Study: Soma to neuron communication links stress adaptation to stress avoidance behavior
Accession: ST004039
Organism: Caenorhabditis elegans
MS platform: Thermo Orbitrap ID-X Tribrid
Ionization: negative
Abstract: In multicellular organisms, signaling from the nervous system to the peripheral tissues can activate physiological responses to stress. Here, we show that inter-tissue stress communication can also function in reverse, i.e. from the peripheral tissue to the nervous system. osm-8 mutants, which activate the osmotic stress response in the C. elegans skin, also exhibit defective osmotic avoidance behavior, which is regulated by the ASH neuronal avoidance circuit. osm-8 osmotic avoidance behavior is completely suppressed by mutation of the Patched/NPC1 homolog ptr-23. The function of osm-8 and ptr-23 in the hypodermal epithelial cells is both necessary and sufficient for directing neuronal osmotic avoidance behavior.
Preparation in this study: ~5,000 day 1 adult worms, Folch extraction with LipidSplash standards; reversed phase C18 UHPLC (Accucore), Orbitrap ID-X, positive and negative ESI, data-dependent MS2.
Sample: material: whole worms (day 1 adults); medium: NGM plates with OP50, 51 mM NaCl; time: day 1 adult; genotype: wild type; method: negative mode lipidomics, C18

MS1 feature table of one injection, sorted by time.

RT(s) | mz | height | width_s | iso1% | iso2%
179 | 320.2593 | 1.0e5 | 9 | - | -
179 | 490.2934 | 9.9e4 | 8 | - | -
179 | 368.2804 | 9.0e4 | 12 | - | -
179 | 664.3831 | 8.0e4 | 18 | - | -
180 | 492.3093 | 1.6e5 | 17 | - | -
180 | 389.3269 | 1.1e5 | 11 | - | -
180 | 615.2999 | 6.0e4 | 6 | - | -
182 | 598.2920 | 1.1e5 | 18 | - | -
183 | 365.2119 | 2.7e5 | 9 | 29 | -
183 | 484.3637 | 1.1e5 | 8 | - | -
183 | 411.2304 | 8.5e4 | 8 | - | -
183 | 421.2591 | 8.1e4 | 11 | - | -
183 | 592.3618 | 5.4e4 | 12 | - | -
185 | 492.2728 | 1.9e5 | 8 | - | -
185 | 530.2885 | 1.3e5 | 8 | - | -
185 | 417.3006 | 7.6e4 | 8 | - | -
186 | 333.2435 | 1.2e5 | 17 | - | -
186 | 665.0610 | 8.8e4 | 11 | - | -
188 | 507.2808 | 5.4e4 | 21 | - | -
189 | 377.1640 | 1.2e5 | 11 | - | -
189 | 309.2434 | 7.2e4 | 30 | - | -
189 | 734.4247 | 6.2e4 | 21 | - | -
189 | 479.2494 | 5.3e4 | 23 | - | -
191 | 367.0887 | 2.0e5 | 14 | - | -
191 | 425.1851 | 9.4e4 | 11 | - | -
191 | 296.2594 | 7.7e4 | 12 | - | -
193 | 560.2969 | 3.9e5 | 9 | 39 | -
193 | 406.2960 | 2.4e5 | 8 | 26 | -
193 | 377.2653 | 1.4e5 | 9 | - | -
193 | 350.2464 | 1.4e5 | 9 | - | -
193 | 563.2710 | 8.2e4 | 32 | - | -
193 | 573.3293 | 7.6e4 | 18 | - | -
193 | 341.1237 | 6.8e4 | 46 | - | -
193 | 642.2999 | 6.8e4 | 8 | - | -
193 | 545.2601 | 6.7e4 | 110 | - | -
194 | 1006.6847 | 2.7e5 | 8 | 46 | -
194 | 999.6408 | 2.0e5 | 6 | - | -
194 | 519.2810 | 1.2e5 | 132 | - | -
194 | 357.2044 | 8.6e4 | 9 | - | -
194 | 460.3277 | 7.7e4 | 9 | - | -
194 | 345.1187 | 6.9e4 | 29 | - | -
194 | 491.2131 | 5.8e4 | 26 | - | -
194 | 605.3177 | 5.5e4 | 18 | - | -
194 | 563.3071 | 5.3e4 | 75 | - | -
196 | 662.3645 | 1.8e5 | 12 | - | -
196 | 417.1763 | 9.6e4 | 152 | - | -
196 | 471.2596 | 7.8e4 | 36 | - | -
196 | 373.2593 | 6.7e4 | 26 | - | -
196 | 280.2362 | 6.4e4 | 29 | - | -
196 | 448.2267 | 5.3e4 | 35 | - | -
197 | 313.2747 | 4.6e5 | 21 | 21 | 60
197 | 381.1407 | 3.6e5 | 12 | - | -
197 | 411.2749 | 2.3e5 | 14 | 27 | -
197 | 1108.7533 | 1.8e5 | 8 | 66 | -
197 | 513.3683 | 1.2e5 | 6 | - | -
197 | 489.2696 | 9.7e4 | 17 | - | -
197 | 534.2808 | 7.9e4 | 6 | - | -
197 | 517.2286 | 7.7e4 | 17 | - | -
197 | 399.1658 | 7.6e4 | 114 | - | -
197 | 353.1602 | 6.7e4 | 17 | - | -
197 | 487.2182 | 6.3e4 | 94 | - | -
197 | 339.1810 | 6.1e4 | 38 | - | -
197 | 258.1063 | 6.0e4 | 44 | - | -
197 | 397.2591 | 5.5e4 | 49 | - | -
197 | 314.0100 | 5.2e4 | 15 | - | -
197 | 429.1762 | 5.2e4 | 15 | - | -
199 | 669.4081 | 2.5e5 | 8 | - | -
199 | 573.3899 | 1.6e5 | 8 | - | -
199 | 524.2989 | 1.2e5 | 11 | - | -
199 | 298.2387 | 1.1e5 | 12 | - | -
199 | 503.2497 | 9.0e4 | 99 | - | -
199 | 388.3065 | 8.3e4 | 6 | - | -
199 | 301.0928 | 6.5e4 | 47 | - | -
199 | 473.2740 | 6.1e4 | 11 | - | -
199 | 590.3802 | 5.4e4 | 9 | - | -
200 | 402.2858 | 4.0e5 | 11 | 25 | -
200 | 342.2646 | 1.9e5 | 14 | - | -
200 | 390.2858 | 1.0e5 | 14 | - | -
202 | 263.2015 | 2.8e5 | 11 | - | -
202 | 370.2597 | 1.4e5 | 9 | - | -
202 | 339.2538 | 1.1e5 | 24 | - | -
202 | 457.1568 | 6.9e4 | 8 | - | -
202 | 274.1377 | 6.7e4 | 126 | - | -
202 | 682.3931 | 6.0e4 | 8 | - | -
203 | 344.2803 | 3.6e5 | 9 | 20 | -
203 | 678.3982 | 2.2e5 | 14 | 36 | -
203 | 447.0637 | 1.3e5 | 12 | - | -
205 | 506.3248 | 2.4e5 | 14 | - | -
205 | 445.2805 | 5.7e4 | 6 | - | -
206 | 560.2968 | 3.4e5 | 6 | - | -
206 | 551.4312 | 6.2e4 | 9 | - | -
206 | 459.2962 | 5.8e4 | 11 | - | -
208 | 455.3377 | 7.7e4 | 30 | - | -
208 | 431.2648 | 7.5e4 | 27 | - | -
208 | 471.2962 | 7.3e4 | 12 | - | -
208 | 403.2698 | 6.4e4 | 37 | - | -
208 | 693.0924 | 6.2e4 | 9 | - | -
208 | 376.1691 | 5.5e4 | 9 | - | -
208 | 455.3011 | 5.4e4 | 32 | - | -
208 | 401.2906 | 5.2e4 | 15 | - | -
